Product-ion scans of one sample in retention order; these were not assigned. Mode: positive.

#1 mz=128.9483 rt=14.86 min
ions = {84.9512: 19, 86.0104: 27, 91.9440: 15, 96.9971: 23, 107.9430: 22, 128.9462: 100}

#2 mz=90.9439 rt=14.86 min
ions = {86.0121: 9, 87.0010: 100, 88.0001: 26, 88.0200: 50, 88.9970: 8, 90.9399: 7}

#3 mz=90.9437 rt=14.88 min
ions = {77.9927: 10, 79.0198: 13, 86.9998: 78, 88.0007: 100, 88.0230: 39, 88.9968: 22, 89.0263: 19, 90.9399: 20}

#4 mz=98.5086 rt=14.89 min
ions = {77.9942: 2, 87.0002: 100, 88.0200: 2, 95.0086: 2, 96.0057: 79}

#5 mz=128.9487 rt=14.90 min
ions = {87.9380: 25, 88.9659: 20, 89.9360: 18, 90.9482: 41, 104.9415: 33, 106.9763: 41, 111.9644: 32, 112.9537: 30, 121.9507: 25, 125.9580: 12, 128.9458: 100}

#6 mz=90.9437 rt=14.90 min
ions = {87.0001: 100, 87.9996: 15, 88.0163: 13, 90.9420: 26}

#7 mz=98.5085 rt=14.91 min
ions = {77.9958: 2, 86.0034: 3, 87.0002: 100, 88.0006: 6, 90.9440: 5, 95.0080: 4, 96.0057: 92, 97.0063: 9}

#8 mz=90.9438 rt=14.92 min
ions = {79.0134: 27, 84.0835: 11, 87.0001: 100, 88.0013: 23, 88.0187: 33, 89.0006: 19, 89.0783: 13, 90.9441: 10}

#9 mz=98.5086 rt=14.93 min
ions = {77.9946: 4, 86.0019: 3, 87.0000: 100, 88.0018: 3, 95.0071: 4, 96.0057: 97, 97.0062: 5}

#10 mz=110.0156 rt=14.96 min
ions = {77.9962: 8, 86.0037: 6, 87.0007: 100, 88.0000: 5, 90.9417: 10, 95.0082: 3, 96.0063: 45, 97.0065: 24, 98.0043: 6, 99.0133: 7, 99.9442: 20, 100.9383: 3, 106.0116: 5, 107.9469: 3}

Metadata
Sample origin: Citrus sinensis
MS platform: maXis 4G
Extract: ethanol (100%)
Material: leaf
Dataset: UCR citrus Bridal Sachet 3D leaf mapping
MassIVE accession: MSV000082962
